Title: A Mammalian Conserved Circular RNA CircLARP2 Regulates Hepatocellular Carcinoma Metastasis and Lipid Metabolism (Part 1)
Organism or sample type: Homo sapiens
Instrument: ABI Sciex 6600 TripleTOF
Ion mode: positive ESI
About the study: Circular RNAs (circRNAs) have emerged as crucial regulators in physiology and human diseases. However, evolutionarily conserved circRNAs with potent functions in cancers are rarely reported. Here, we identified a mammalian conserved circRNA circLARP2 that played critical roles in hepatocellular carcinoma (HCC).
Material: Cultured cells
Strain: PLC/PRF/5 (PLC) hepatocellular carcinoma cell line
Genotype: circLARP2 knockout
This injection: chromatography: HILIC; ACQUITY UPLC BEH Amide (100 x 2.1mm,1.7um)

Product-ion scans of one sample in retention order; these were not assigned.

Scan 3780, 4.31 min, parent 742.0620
176.8800 0.242 / 178.8609 0.121 / 178.8722 0.121 / 208.0055 0.363 / 234.9215 0.242 / 305.9812 0.363 / 305.9959 0.363 / 377.0601 1.000 / 377.0792 0.671 / 448.0082 0.242
475.0116 0.242 / 475.0636 0.242 / 546.1083 0.363 / 546.1281 0.363

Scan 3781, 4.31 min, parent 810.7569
136.9374 0.500 / 178.8759 0.250 / 208.0116 0.500 / 234.9151 0.750 / 236.9158 0.250 / 305.9812 0.250 / 308.8540 0.250 / 320.8796 0.250 / 332.8886 1.000 / 334.8786 0.250
334.9069 1.000 / 403.9475 0.500 / 403.9729 0.750 / 530.8610 0.750

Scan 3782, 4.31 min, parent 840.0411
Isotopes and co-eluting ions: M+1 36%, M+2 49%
234.9237 0.224 / 305.9910 0.224 / 377.0410 0.557 / 377.0574 0.907 / 403.9503 0.336 / 403.9673 0.448 / 403.9983 0.224 / 445.8841 0.224 / 475.0544 1.000 / 546.1248 0.621
573.0012 0.336 / 644.0826 0.336 / 644.1182 0.336 / 742.0674 0.336

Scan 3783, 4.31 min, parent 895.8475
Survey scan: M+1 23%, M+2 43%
305.9812 0.113 / 332.8963 0.397 / 334.8863 0.349 / 403.9531 0.671 / 405.9552 0.507 / 501.9138 0.278 / 501.9390 0.414 / 503.9401 0.327 / 530.8416 0.203 / 599.9036 0.308
601.9153 1.000 / 699.8767 0.186 / 699.9027 0.255 / 699.9325 0.141

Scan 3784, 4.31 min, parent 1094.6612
528.8329 0.283 / 530.8448 0.283 / 599.9036 0.283 / 601.9118 0.283 / 602.7568 0.424 / 602.9362 0.283 / 604.7767 0.704 / 628.8071 0.283 / 697.9004 0.283 / 699.8693 0.424
800.7009 0.704 / 800.7287 1.000 / 800.7724 0.424 / 898.7147 0.424

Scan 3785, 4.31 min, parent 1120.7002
430.8765 0.203 / 528.8329 0.203 / 530.8739 0.379 / 626.8213 0.270 / 628.8388 1.000 / 630.8102 0.498 / 726.7664 0.203 / 726.8156 0.203 / 728.7793 0.270 / 824.7607 0.270
824.7970 0.270 / 826.7514 0.269 / 826.7958 0.269 / 826.8201 0.269

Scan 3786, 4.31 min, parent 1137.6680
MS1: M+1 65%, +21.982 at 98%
234.9064 0.333 / 332.9015 0.333 / 430.8736 0.333 / 528.8264 0.333 / 528.8555 1.000 / 530.8318 0.667 / 530.8513 0.667 / 626.8283 0.333 / 770.9338 0.333 / 839.8577 0.333
864.6929 0.333 / 941.5979 0.333 / 941.8523 0.333 / 979.8553 0.333

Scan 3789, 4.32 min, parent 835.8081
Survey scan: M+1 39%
176.8744 0.464 / 234.9130 0.080 / 234.9324 0.080 / 332.8887 0.080 / 334.8813 0.080 / 372.8427 0.335 / 372.8616 0.120 / 443.9102 0.739 / 470.8099 0.338 / 541.8773 1.000
568.7642 0.080 / 568.7877 0.160 / 639.8601 0.513 / 737.8552 0.160

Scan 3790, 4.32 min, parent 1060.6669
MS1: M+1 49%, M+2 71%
234.9194 0.076 / 332.8836 0.076 / 570.7701 0.128 / 570.7869 0.102 / 666.7499 0.266 / 668.7471 0.483 / 764.7350 0.470 / 764.7622 0.279 / 766.7260 1.000 / 862.6902 0.102
862.7232 0.208 / 864.6931 0.612 / 864.7220 0.584 / 962.6841 0.102

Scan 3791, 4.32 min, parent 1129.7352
639.8459 0.126 / 666.7499 0.126 / 666.7753 0.126 / 737.8208 0.385 / 737.8475 0.346 / 764.7117 0.126 / 764.7622 0.241 / 835.8231 1.000 / 835.8962 0.126 / 862.7397 0.126
933.7881 0.675 / 1031.6985 0.126 / 1031.7437 0.328 / 1031.8204 0.211

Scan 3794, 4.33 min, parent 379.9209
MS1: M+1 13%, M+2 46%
112.8964 1.000 / 208.0137 0.632 / 281.0032 0.253 / 282.0123 0.253

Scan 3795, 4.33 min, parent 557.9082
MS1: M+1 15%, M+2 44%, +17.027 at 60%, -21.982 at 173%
94.9316 0.667 / 192.9134 1.000 / 207.9955 0.333 / 208.0258 1.000 / 263.9768 1.000 / 263.9928 0.333 / 361.9345 0.333 / 361.9719 0.333 / 460.1685 0.333

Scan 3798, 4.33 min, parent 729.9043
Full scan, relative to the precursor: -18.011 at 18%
176.8800 0.688 / 208.0076 0.413 / 210.0046 0.275 / 210.0128 0.275 / 234.9216 0.551 / 236.9116 0.413 / 305.9911 0.688 / 307.9780 0.551 / 334.8916 0.688 / 403.9476 0.413
403.9730 1.000 / 405.9525 0.413 / 405.9723 0.728 / 435.9846 0.551

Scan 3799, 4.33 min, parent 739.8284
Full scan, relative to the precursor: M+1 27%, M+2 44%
176.8763 0.925 / 178.8685 0.335 / 208.0117 0.223 / 234.9216 0.112 / 241.9867 0.112 / 243.0196 0.112 / 332.8887 0.223 / 332.8990 0.112 / 372.8182 0.223 / 374.8315 0.335
443.9102 0.633 / 445.8842 0.444 / 445.9079 1.000 / 541.8773 0.223

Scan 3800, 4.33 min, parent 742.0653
176.8744 0.092 / 178.8666 0.092 / 208.0076 0.921 / 208.0299 0.367 / 236.9138 0.092 / 305.9763 0.277 / 305.9911 0.277 / 332.8990 0.092 / 334.8864 0.092 / 377.0657 1.000
403.9561 0.185 / 445.8990 0.277 / 475.0362 0.369 / 546.1118 0.369

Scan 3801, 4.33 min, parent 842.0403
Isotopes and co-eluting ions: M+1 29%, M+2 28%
208.0177 0.365 / 281.0103 0.365 / 305.9862 0.365 / 377.0575 0.365 / 377.0902 0.365 / 403.9674 0.365 / 405.9497 0.365 / 475.0393 0.484 / 477.0352 0.786 / 548.0049 0.606
548.0510 1.000 / 548.1168 0.606 / 548.1365 0.896 / 646.0922 0.487

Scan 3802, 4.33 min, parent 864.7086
176.8800 0.490 / 372.8128 0.490 / 372.8318 0.490 / 374.8206 0.831 / 374.8342 0.367 / 470.8129 1.000 / 472.8122 0.959 / 568.7709 0.490 / 568.8078 0.892 / 570.7734 0.988
666.7391 0.367 / 668.7217 0.367 / 668.7435 0.647 / 668.7907 0.367

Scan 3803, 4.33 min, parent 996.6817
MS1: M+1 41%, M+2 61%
234.9108 0.245 / 408.8370 0.245 / 504.8018 0.245 / 506.7897 0.367 / 528.8492 0.245 / 530.8417 0.245 / 601.9258 0.245 / 602.7845 0.612 / 602.8052 0.245 / 602.9019 0.245
604.7942 1.000 / 604.8184 0.365 / 604.9255 0.245 / 700.8587 0.245

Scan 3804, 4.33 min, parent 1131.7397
403.9391 0.181 / 668.7289 0.362 / 737.7903 0.362 / 739.7879 0.362 / 739.8108 0.362 / 739.8719 0.543 / 835.7946 0.362 / 835.8312 0.362 / 837.8108 0.901 / 933.7710 0.362
933.8225 0.362 / 935.7859 1.000 / 935.8246 0.543 / 1033.7759 0.543

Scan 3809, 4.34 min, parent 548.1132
136.9358 0.108 / 136.9440 0.054 / 156.0406 0.270 / 156.0494 0.108 / 176.8745 0.054 / 178.8685 0.054 / 208.0137 0.597 / 209.0283 0.054 / 210.0210 0.524 / 281.0056 1.000
318.9495 0.054 / 350.0359 0.054 / 379.0604 0.108

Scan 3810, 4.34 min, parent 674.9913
112.8935 0.153 / 176.8782 0.307 / 208.0158 0.765 / 209.0040 0.230 / 209.0243 0.230 / 210.0108 1.000 / 281.0080 0.383 / 305.9863 0.230 / 306.9925 0.307 / 307.9929 0.507
377.0658 0.230 / 379.0576 0.493 / 381.0465 0.307 / 479.0324 0.230

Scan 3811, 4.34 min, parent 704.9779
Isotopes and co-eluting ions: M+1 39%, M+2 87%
136.9408 0.052 / 176.8801 0.208 / 208.0097 0.258 / 234.9195 0.156 / 241.9977 1.000 / 305.9986 0.409 / 310.8429 0.354 / 312.8504 0.104 / 339.9872 0.260 / 408.9508 0.104
411.0421 0.932 / 437.9352 0.104 / 437.9646 0.104 / 509.0320 0.314

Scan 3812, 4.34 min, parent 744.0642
208.0097 1.000 / 208.0219 0.547 / 210.0189 0.410 / 234.9152 0.274 / 281.0009 0.547 / 281.0316 0.274 / 305.9715 0.274 / 377.0494 0.547 / 379.0139 0.410 / 379.0467 0.410
379.0658 0.681 / 450.0511 0.684 / 477.0353 0.410 / 548.1071 0.410

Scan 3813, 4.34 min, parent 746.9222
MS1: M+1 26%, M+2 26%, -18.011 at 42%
136.9342 0.400 / 176.8689 0.400 / 176.8819 0.400 / 208.0117 1.000 / 305.9814 0.600 / 307.9954 0.600 / 332.8991 0.400 / 377.0603 0.600 / 381.9083 0.600 / 381.9220 0.800
450.9818 0.600 / 452.9983 0.995 / 475.0517 0.600 / 550.9895 0.600

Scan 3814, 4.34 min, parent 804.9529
176.8745 0.299 / 208.0178 0.748 / 241.9912 0.598 / 405.9639 0.448 / 411.0393 0.598 / 413.0274 0.448 / 413.0446 0.748 / 413.0674 0.448 / 437.9410 0.748 / 437.9587 0.748
439.9312 0.448 / 509.0320 1.000 / 511.0345 0.886 / 511.0536 0.594

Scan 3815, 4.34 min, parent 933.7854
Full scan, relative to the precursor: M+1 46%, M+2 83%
176.8857 0.080 / 208.0178 0.241 / 234.9152 0.161 / 443.8985 0.241 / 470.8100 0.241 / 470.8405 0.161 / 541.8513 0.319 / 541.8807 0.400 / 568.7778 0.321 / 639.8461 1.000
666.7501 0.161 / 737.7676 0.161 / 737.7943 0.239 / 737.8439 0.708

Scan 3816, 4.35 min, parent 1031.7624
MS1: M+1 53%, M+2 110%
443.8955 0.235 / 470.8070 0.235 / 541.8741 0.235 / 568.7644 0.235 / 639.8710 0.471 / 666.7429 0.235 / 666.7755 0.353 / 737.8058 1.000 / 737.8707 0.468 / 737.9088 0.235
835.7339 0.235 / 835.7949 0.678 / 835.8233 0.468 / 933.7798 0.235

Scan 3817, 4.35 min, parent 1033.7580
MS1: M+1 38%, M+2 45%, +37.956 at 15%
472.7940 0.311 / 639.8496 0.311 / 639.8745 0.311 / 641.8560 0.311 / 668.7364 0.311 / 737.8210 0.311 / 737.8478 1.000 / 739.8072 0.619 / 739.8531 0.774 / 739.8760 0.467
835.8111 0.467 / 837.7704 0.467 / 837.7989 0.774 / 837.8558 0.467

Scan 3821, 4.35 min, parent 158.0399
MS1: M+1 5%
40.9615 1.000 / 72.0760 0.068 / 84.0765 0.068

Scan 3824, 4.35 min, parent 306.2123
58.0622 0.027 / 59.0741 0.027 / 60.0534 0.177 / 70.0633 0.231 / 98.0609 0.013 / 112.0827 0.027 / 118.0881 1.000 / 130.0908 0.303 / 136.9325 0.040 / 156.0406 0.027
157.1097 0.027 / 172.1041 0.091 / 189.1321 0.562 / 208.0097 0.294

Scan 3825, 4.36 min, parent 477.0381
40.9615 0.071 / 94.9344 0.119 / 118.0835 0.047 / 136.9391 0.047 / 138.9394 0.024 / 176.8763 0.024 / 178.8648 0.024 / 208.0117 0.936 / 209.0080 0.071 / 209.0324 0.024
210.0128 1.000 / 263.9837 0.047 / 279.0280 0.024 / 281.0150 0.429

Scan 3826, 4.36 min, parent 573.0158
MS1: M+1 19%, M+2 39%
136.9342 0.010 / 166.9501 0.010 / 176.8707 0.021 / 178.8704 0.021 / 180.8662 0.010 / 208.0137 1.000 / 210.0148 0.031 / 234.9173 0.021 / 234.9260 0.010 / 278.9529 0.031
305.9863 0.152 / 306.0231 0.021 / 377.0439 0.126 / 377.0549 0.206

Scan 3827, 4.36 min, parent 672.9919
176.8689 0.115 / 208.0117 1.000 / 210.0067 0.330 / 234.9087 0.086 / 281.0103 0.292 / 305.9986 0.313 / 307.9978 0.299 / 377.0522 0.536 / 379.0658 0.409 / 405.9526 0.086
405.9724 0.193 / 475.0180 0.115 / 477.0353 0.154 / 477.0538 0.114

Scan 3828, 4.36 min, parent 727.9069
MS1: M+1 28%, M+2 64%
136.9408 0.177 / 176.8763 0.266 / 208.0077 0.846 / 234.9152 0.354 / 234.9238 0.177 / 264.9160 0.266 / 264.9321 0.177 / 305.9863 1.000 / 332.9042 0.266 / 336.0035 0.354
362.9003 0.266 / 377.0522 0.266 / 403.9703 0.935 / 433.9771 0.529

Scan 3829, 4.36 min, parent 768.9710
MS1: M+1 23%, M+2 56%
136.9408 0.040 / 208.0137 0.528 / 234.9087 0.059 / 234.9410 0.040 / 305.9863 0.751 / 332.8940 0.126 / 377.0522 0.727 / 403.9590 0.899 / 473.5674 0.040 / 475.0517 1.000
501.9393 0.079 / 573.0083 0.111 / 573.0419 0.134 / 670.9877 0.059

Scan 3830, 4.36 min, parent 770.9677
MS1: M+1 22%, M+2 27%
208.0178 1.000 / 210.0108 0.288 / 234.9087 0.230 / 305.9912 0.442 / 307.9978 0.287 / 361.9640 0.230 / 377.0522 0.842 / 379.0604 0.391 / 403.9619 0.759 / 405.9526 0.383
443.8955 0.230 / 475.0425 0.680 / 475.0731 0.410 / 477.0446 0.779

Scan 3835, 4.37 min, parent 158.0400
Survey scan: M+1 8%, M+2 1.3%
40.9615 1.000 / 72.0783 0.095 / 84.0777 0.032 / 98.0942 0.032 / 114.0445 0.032 / 114.0490 0.064

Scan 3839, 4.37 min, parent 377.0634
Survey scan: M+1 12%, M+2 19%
118.0788 0.016 / 136.9373 0.016 / 189.1261 0.016 / 208.0115 1.000

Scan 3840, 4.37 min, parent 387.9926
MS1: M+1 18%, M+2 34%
129.0478 0.047 / 129.0606 0.140 / 136.9373 0.094 / 166.9482 0.047 / 192.0379 0.094 / 208.0156 1.000 / 355.0804 0.047

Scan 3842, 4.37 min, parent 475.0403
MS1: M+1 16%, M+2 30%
207.3736 0.020 / 208.0095 1.000

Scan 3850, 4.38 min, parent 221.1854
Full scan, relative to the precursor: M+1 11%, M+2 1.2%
40.9615 0.010 / 60.0828 0.038 / 104.1070 1.000

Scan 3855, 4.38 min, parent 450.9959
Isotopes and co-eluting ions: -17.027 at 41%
112.8904 0.302 / 156.0405 0.060 / 208.0196 1.000 / 281.0148 0.060 / 282.0215 0.121 / 320.0091 0.060

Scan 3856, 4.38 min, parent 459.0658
176.8724 0.135 / 192.0379 0.405 / 208.0196 1.000 / 310.9739 0.135

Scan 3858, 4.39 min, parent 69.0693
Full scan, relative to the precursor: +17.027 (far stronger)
41.0389 1.000

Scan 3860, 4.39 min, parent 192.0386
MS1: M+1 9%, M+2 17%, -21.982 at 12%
56.0508 1.000 / 74.0566 1.000

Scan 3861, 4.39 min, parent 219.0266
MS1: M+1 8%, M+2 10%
59.0741 1.000 / 203.1319 1.000

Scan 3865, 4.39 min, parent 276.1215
40.9597 0.158 / 85.0262 0.053 / 96.0769 0.106 / 113.0637 0.053 / 114.0460 0.158 / 115.0507 0.158 / 140.0663 0.106 / 156.0423 0.158 / 157.0480 0.106 / 158.0375 0.889
159.0407 1.000 / 159.0620 0.104

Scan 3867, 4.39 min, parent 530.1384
176.8651 0.038 / 192.0361 0.216 / 208.0137 1.000 / 361.0581 0.076 / 361.0875 0.151

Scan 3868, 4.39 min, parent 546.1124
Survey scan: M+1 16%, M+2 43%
208.0177 1.000 / 377.0465 0.032 / 377.0711 0.040

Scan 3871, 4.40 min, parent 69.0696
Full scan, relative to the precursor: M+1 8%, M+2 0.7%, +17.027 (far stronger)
41.0371 1.000

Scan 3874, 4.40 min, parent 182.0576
91.0535 1.000 / 99.9807 0.500

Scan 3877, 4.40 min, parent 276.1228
40.9615 0.289 / 40.9651 0.058 / 98.9618 0.116 / 112.0485 0.058 / 114.0490 0.498 / 115.0522 0.231 / 118.0850 0.116 / 156.0318 0.058 / 157.0392 0.116 / 158.0357 0.871
159.0425 1.000

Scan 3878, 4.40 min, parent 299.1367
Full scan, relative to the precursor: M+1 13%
112.0499 0.111 / 138.0645 0.056 / 156.0441 0.970 / 160.8909 0.056 / 182.0511 1.000

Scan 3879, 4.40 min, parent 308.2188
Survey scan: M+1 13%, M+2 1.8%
60.0545 0.250 / 61.0550 0.250 / 70.0645 0.500 / 71.0785 0.250 / 94.9289 0.750 / 118.0895 1.000 / 119.0750 0.250 / 119.0873 0.500 / 120.0892 0.750 / 131.0944 0.500
176.8725 1.000 / 190.1421 0.500 / 191.1317 0.750 / 191.1433 1.000

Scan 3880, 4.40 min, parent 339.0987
112.8964 0.500 / 176.8763 1.000

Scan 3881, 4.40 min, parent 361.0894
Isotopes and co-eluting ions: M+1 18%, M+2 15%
88.0220 0.144 / 98.9744 0.144 / 118.0834 0.072 / 140.0713 0.216 / 170.0510 0.072 / 192.0458 0.556 / 192.0575 0.216 / 208.0157 1.000 / 230.0600 0.144 / 230.0749 0.144
301.1385 0.072

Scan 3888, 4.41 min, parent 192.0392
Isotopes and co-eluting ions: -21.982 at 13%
74.0626 1.000 / 75.0929 1.000 / 75.1014 1.000 / 121.0797 1.000 / 147.0273 1.000

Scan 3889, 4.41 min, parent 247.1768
58.0621 0.043 / 70.0620 0.170 / 71.0452 0.043 / 104.1069 0.085 / 112.0840 0.128 / 112.8948 0.043 / 118.0879 1.000 / 124.0871 0.043 / 130.0986 0.261 / 136.0540 0.043

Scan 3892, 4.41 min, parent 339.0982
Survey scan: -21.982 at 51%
69.0681 0.500 / 94.9315 0.500 / 114.8893 0.500 / 176.8798 1.000

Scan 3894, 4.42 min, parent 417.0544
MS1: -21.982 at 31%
78.9552 0.180 / 94.9301 0.901 / 208.0134 0.901 / 285.1592 0.361 / 285.1805 0.180 / 286.1710 1.000

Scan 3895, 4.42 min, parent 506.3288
118.0818 0.128 / 225.1688 0.043 / 372.2183 0.043 / 389.2556 1.000

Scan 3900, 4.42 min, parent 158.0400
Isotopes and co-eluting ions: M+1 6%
40.9615 1.000 / 70.0679 0.011 / 72.0794 0.011 / 84.0763 0.011 / 98.9645 0.011 / 114.0429 0.023

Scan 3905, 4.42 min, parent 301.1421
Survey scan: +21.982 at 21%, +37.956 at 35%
40.9579 0.250 / 56.9602 0.250 / 122.0294 0.250 / 124.0354 0.750 / 126.0578 0.500 / 140.0378 0.250 / 152.0344 0.250 / 153.0236 1.000 / 158.0391 0.250 / 170.0270 0.250
170.0508 1.000 / 184.0586 0.500

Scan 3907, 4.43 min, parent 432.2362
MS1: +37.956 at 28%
70.0608 0.048 / 118.0802 0.097 / 170.0545 0.242 / 172.1057 0.048 / 189.1357 0.097 / 208.0114 0.048 / 283.1245 0.048 / 284.1255 0.097 / 300.2025 0.048 / 301.1479 1.000

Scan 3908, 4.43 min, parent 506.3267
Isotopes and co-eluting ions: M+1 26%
176.8779 0.035 / 208.0175 0.035 / 225.1794 0.035 / 255.1249 0.035 / 371.2565 0.035 / 389.2501 1.000

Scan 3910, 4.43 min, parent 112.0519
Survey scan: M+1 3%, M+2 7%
68.0177 1.000 / 84.0752 1.000

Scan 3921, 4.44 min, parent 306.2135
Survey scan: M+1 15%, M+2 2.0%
58.0664 0.026 / 59.0698 0.010 / 60.0556 0.170 / 70.0645 0.203 / 98.0553 0.010 / 112.0842 0.017 / 118.0880 1.000 / 130.0844 0.246 / 157.1062 0.014 / 172.1077 0.083
189.1320 0.496

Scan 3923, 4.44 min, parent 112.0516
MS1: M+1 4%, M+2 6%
95.0617 1.000

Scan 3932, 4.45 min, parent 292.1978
58.0643 0.100 / 60.0567 0.199 / 70.0621 0.100 / 116.0673 0.100 / 118.0896 1.000 / 141.0693 0.100 / 158.0799 0.100 / 160.9016 0.199 / 175.1276 0.299

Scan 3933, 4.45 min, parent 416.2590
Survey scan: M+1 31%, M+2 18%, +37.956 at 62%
94.9261 0.059 / 114.8925 0.059 / 154.0669 0.117 / 239.1490 0.059 / 251.0967 0.059 / 267.1438 0.117 / 268.1346 0.059 / 285.1667 1.000

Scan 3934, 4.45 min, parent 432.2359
86.0998 0.045 / 112.8935 0.045 / 153.0221 0.091 / 170.0529 0.136 / 187.0757 0.091 / 255.1298 0.045 / 257.1426 0.045 / 280.0641 0.045 / 281.0856 0.045 / 283.1296 0.045
284.1117 0.136 / 284.1283 0.045 / 285.1691 0.045 / 301.1385 1.000

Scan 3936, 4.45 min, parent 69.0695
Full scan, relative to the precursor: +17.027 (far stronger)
41.0362 1.000

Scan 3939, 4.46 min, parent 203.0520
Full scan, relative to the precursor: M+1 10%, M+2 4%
44.0512 1.000 / 86.1011 1.000 / 112.1124 0.500

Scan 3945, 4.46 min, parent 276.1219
40.9642 0.224 / 96.0741 0.112 / 114.0460 0.336 / 114.0595 0.112 / 115.0461 0.224 / 115.0747 0.112 / 140.0562 0.224 / 140.0695 0.613 / 140.0795 0.112 / 157.0444 0.224
158.0392 1.000 / 158.0604 0.112 / 159.0477 0.752 / 159.0619 0.112

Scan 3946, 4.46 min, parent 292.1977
60.0523 0.265 / 116.0688 0.132 / 118.0834 1.000 / 118.0956 0.265 / 158.0922 0.132 / 175.1164 0.530 / 175.1275 0.530

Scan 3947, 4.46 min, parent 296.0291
149.0175 0.500 / 279.1194 1.000

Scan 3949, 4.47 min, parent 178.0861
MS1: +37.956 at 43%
59.0730 0.060 / 88.0219 0.060 / 104.0482 0.060 / 106.0632 0.060 / 118.0895 0.119 / 119.0872 0.119 / 119.1010 0.119 / 120.0999 0.119 / 122.0606 0.060 / 130.0651 0.060
132.0857 0.636 / 132.1003 0.119 / 160.0773 0.239 / 178.0893 1.000

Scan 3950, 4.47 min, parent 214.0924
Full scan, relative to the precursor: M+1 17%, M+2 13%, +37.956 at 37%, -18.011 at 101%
69.0729 0.500 / 82.9950 1.000 / 86.0880 0.500

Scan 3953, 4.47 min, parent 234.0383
45.0303 0.200 / 85.0274 1.000 / 117.0427 0.200 / 117.0838 0.400 / 117.1036 0.800 / 118.0757 0.200 / 118.0880 0.600 / 119.0888 0.600 / 160.0701 0.200

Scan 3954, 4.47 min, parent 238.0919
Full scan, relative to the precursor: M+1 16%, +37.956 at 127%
118.0849 0.667 / 119.0857 1.000 / 120.0984 0.333 / 120.1076 0.667 / 121.0999 0.667 / 132.0502 0.667 / 133.0500 0.333 / 135.0708 0.333 / 147.0666 0.333 / 175.0513 0.333
177.0631 1.000 / 178.0780 1.000 / 192.0866 0.333 / 220.0950 0.667

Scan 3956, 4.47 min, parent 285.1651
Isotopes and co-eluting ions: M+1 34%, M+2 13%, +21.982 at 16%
86.0959 1.000 / 153.0498 1.000 / 154.0825 1.000 / 226.0766 1.000 / 244.0677 1.000

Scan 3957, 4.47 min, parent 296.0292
179.0808 0.500 / 279.1170 1.000

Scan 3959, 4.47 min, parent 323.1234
118.0818 1.000 / 147.0513 0.500 / 160.9033 1.000

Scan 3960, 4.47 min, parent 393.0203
118.0818 0.135 / 152.0744 0.135 / 166.0669 0.404 / 206.1108 0.135 / 208.0095 0.404 / 208.0217 0.135 / 223.9729 0.673 / 223.9813 0.269 / 240.1125 0.135 / 241.1173 0.269
242.1265 1.000

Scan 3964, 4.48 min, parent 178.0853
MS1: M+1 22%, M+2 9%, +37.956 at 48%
56.0465 0.050 / 59.0686 0.050 / 60.0425 0.050 / 88.0113 0.050 / 106.0631 0.149 / 117.0579 0.099 / 118.0604 0.050 / 119.0902 0.199 / 120.0845 0.099 / 132.0776 0.365
134.0894 0.099 / 134.0991 0.099 / 160.0719 0.099 / 178.0817 1.000

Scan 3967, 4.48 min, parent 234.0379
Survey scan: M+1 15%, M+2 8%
83.0436 0.667 / 87.0333 0.333 / 111.0421 0.667 / 117.1020 1.000 / 118.0894 0.667 / 119.0810 0.333 / 132.0921 0.333

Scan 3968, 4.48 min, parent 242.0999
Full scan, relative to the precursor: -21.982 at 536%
112.0380 1.000 / 118.0803 1.000 / 165.0543 1.000 / 166.0633 1.000 / 168.0794 1.000 / 224.1032 1.000

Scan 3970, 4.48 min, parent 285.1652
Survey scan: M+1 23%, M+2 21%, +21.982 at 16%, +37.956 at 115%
86.0932 0.500 / 137.0393 0.500 / 152.0535 1.000 / 154.0667 0.500 / 222.1281 0.500 / 226.0639 0.500 / 244.0654 0.500 / 244.0873 0.500

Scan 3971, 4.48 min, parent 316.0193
118.0833 1.000 / 271.9746 1.000

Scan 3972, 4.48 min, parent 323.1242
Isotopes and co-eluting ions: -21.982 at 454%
118.0864 1.000

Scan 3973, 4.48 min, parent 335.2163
60.0784 0.190 / 85.0248 1.000 / 112.8933 0.076 / 118.0910 0.076 / 144.1062 0.038 / 159.0690 0.352 / 160.0452 0.076 / 204.0561 0.038 / 218.1355 0.981
